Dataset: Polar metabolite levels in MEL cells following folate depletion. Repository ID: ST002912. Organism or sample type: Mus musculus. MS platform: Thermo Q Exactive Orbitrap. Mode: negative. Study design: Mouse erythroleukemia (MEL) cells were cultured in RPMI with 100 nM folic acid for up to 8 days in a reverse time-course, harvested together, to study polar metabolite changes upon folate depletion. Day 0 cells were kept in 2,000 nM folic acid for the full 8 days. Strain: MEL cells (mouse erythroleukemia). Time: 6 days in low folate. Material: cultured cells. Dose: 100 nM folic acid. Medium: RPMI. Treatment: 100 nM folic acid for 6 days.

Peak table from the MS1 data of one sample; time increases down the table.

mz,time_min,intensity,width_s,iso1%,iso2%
259.951,12.21,1.7e5,16,-,-
219.176,12.21,1.6e5,533,-,-
602.903,12.21,1.3e5,14,-,-
211.002,12.21,9.9e4,21,-,-
580.931,12.21,6.0e4,9,-,-
436.942,12.21,5.9e4,21,-,-
194.937,12.21,5.6e4,12,-,-
506.433,12.21,3.5e4,12,-,-
196.924,12.25,2.9e5,12,-,-
118.942,12.25,2.7e5,16,-,-
98.956,12.25,2.3e5,14,-,-
437.927,12.25,2.1e5,14,-,-
191.090,12.25,1.9e5,14,-,-
436.958,12.25,1.8e5,14,-,-
218.459,12.25,1.5e5,14,-,-
190.948,12.25,1.2e5,7,-,-
216.020,12.25,1.0e5,19,-,-
152.918,12.25,1.0e5,14,-,-
335.990,12.25,1.0e5,19,-,-
144.980,12.25,1.0e5,14,-,-
138.971,12.25,9.4e4,35,-,-
228.967,12.25,9.1e4,16,-,-
485.971,12.25,7.7e4,12,-,-
191.002,12.25,7.4e4,19,-,-
409.045,12.25,7.1e4,14,-,-
363.036,12.25,6.6e4,9,-,-
191.040,12.25,5.5e4,9,-,-
241.012,12.25,4.4e4,19,-,-
187.098,12.25,4.3e4,79,-,-
97.960,12.25,3.1e4,9,-,-
288.353,12.25,3.1e4,9,-,-
217.017,12.29,4.3e5,19,-,-
375.039,12.29,3.5e5,14,10,-
391.034,12.29,3.1e5,9,-,-
246.978,12.29,1.5e5,14,-,-
125.901,12.29,1.1e5,12,-,-
390.038,12.29,9.4e4,9,-,-
374.043,12.29,9.2e4,14,-,-
126.989,12.29,8.5e4,9,-,-
114.996,12.29,8.5e4,14,-,-
